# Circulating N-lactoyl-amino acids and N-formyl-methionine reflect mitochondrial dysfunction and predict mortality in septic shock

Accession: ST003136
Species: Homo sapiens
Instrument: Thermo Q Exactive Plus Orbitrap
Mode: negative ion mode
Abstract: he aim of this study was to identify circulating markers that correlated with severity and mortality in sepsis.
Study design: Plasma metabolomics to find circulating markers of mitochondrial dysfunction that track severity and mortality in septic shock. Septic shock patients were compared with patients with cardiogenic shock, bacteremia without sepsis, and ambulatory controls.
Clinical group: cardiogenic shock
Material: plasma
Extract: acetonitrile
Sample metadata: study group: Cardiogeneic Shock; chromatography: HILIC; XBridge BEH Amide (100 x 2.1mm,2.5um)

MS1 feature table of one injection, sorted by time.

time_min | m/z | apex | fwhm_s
13.61 | 274.890 | 3.2e4 | 64
13.61 | 197.910 | 2.5e4 | 93
13.63 | 116.925 | 3.8e4 | 28
13.68 | 273.891 | 1.8e5 | 108
13.68 | 92.975 | 3.4e4 | 256
13.70 | 196.904 | 4.0e5 | 97
13.70 | 116.933 | 3.6e4 | 89
13.72 | 350.861 | 2.6e5 | 101
13.72 | 236.953 | 1.9e5 | 114
13.72 | 428.838 | 6.0e4 | 80
13.72 | 216.854 | 4.6e4 | 59
13.72 | 285.920 | 2.7e4 | 79
13.74 | 192.911 | 4.8e5 | 105
13.74 | 114.934 | 2.9e5 | 109
13.79 | 196.910 | 1.3e5 | 93
13.79 | 91.030 | 1.2e5 | 26
13.79 | 351.860 | 6.1e4 | 95
13.79 | 118.933 | 5.3e4 | 106
13.81 | 273.883 | 3.1e5 | 104
13.81 | 274.881 | 1.3e5 | 105
13.81 | 194.897 | 7.4e4 | 51
13.81 | 177.903 | 3.5e4 | 101
13.81 | 172.951 | 3.3e4 | 31
13.83 | 270.889 | 7.7e4 | 100
13.83 | 368.871 | 4.4e4 | 77
13.83 | 352.858 | 4.3e4 | 85
13.83 | 193.911 | 3.1e4 | 93
13.83 | 275.880 | 2.4e4 | 92
13.85 | 284.920 | 1.1e5 | 112
13.85 | 194.899 | 6.6e4 | 35
13.87 | 194.815 | 3.8e4 | 37
13.87 | 116.887 | 2.9e4 | 70
13.87 | 333.858 | 2.5e4 | 100
13.90 | 118.927 | 1.7e5 | 105
13.94 | 237.953 | 3.2e4 | 52
13.94 | 246.958 | 3.0e4 | 138
13.94 | 174.993 | 2.7e4 | 70
13.98 | 195.909 | 3.7e4 | 26
14.00 | 236.971 | 3.6e4 | 87
14.03 | 234.976 | 1.2e5 | 149
14.03 | 116.933 | 3.6e4 | 26
14.05 | 217.003 | 8.5e4 | 75
14.05 | 218.964 | 2.5e4 | 81
14.07 | 157.087 | 4.9e4 | 516
14.09 | 199.007 | 1.0e5 | 110
14.09 | 128.045 | 3.9e4 | 408
14.09 | 176.844 | 2.8e4 | 24
14.11 | 293.176 | 3.4e5 | 10
14.11 | 91.030 | 1.6e5 | 10
14.11 | 90.010 | 1.3e5 | 60
14.11 | 194.997 | 2.6e4 | 42
14.11 | 194.818 | 2.5e4 | 14
14.14 | 248.974 | 1.4e5 | 28
14.14 | 467.141 | 4.5e4 | 12
14.16 | 172.950 | 3.9e4 | 26
14.16 | 116.925 | 2.6e4 | 8
14.18 | 87.020 | 1.5e5 | 449
14.18 | 304.928 | 1.2e5 | 83
14.18 | 129.056 | 1.1e5 | 520
14.18 | 100.004 | 1.1e5 | 542
14.18 | 117.019 | 7.5e4 | 225
14.18 | 143.071 | 6.3e4 | 509
14.18 | 142.051 | 4.3e4 | 143
14.18 | 293.945 | 3.1e4 | 86
14.18 | 185.155 | 2.8e4 | 9
14.18 | 130.061 | 2.8e4 | 203
14.20 | 115.040 | 1.7e5 | 550
14.20 | 103.040 | 1.5e5 | 538
14.20 | 265.148 | 1.2e5 | 5
14.20 | 124.040 | 7.4e4 | 419
14.20 | 199.171 | 6.7e4 | 32
14.20 | 222.968 | 4.5e4 | 69
14.20 | 117.056 | 4.4e4 | 519
14.20 | 123.902 | 2.5e4 | 81
14.22 | 227.202 | 9.7e4 | 8
14.22 | 297.244 | 3.3e4 | 7
14.22 | 135.045 | 3.2e4 | 172
14.22 | 271.228 | 3.2e4 | 5
14.22 | 213.186 | 2.4e4 | 7
14.25 | 325.185 | 1.5e5 | 7
14.25 | 311.169 | 1.2e5 | 5
14.25 | 241.218 | 5.2e4 | 10
14.25 | 299.259 | 3.5e4 | 7
14.25 | 106.059 | 2.5e4 | 472
14.27 | 106.041 | 1.3e5 | 24
14.27 | 118.041 | 1.2e5 | 22
14.27 | 122.025 | 1.2e5 | 194
14.27 | 220.971 | 1.1e5 | 97
14.27 | 130.041 | 9.5e4 | 10
14.27 | 120.057 | 8.1e4 | 13
14.27 | 339.200 | 6.9e4 | 8
14.27 | 116.025 | 6.6e4 | 10
14.27 | 116.973 | 6.0e4 | 30
14.27 | 281.249 | 6.0e4 | 7
14.27 | 144.057 | 5.8e4 | 12
14.27 | 269.249 | 4.4e4 | 7
14.27 | 221.155 | 3.2e4 | 13
14.27 | 181.052 | 2.7e4 | 8
14.27 | 117.046 | 2.5e4 | 20
14.27 | 169.052 | 2.5e4 | 13
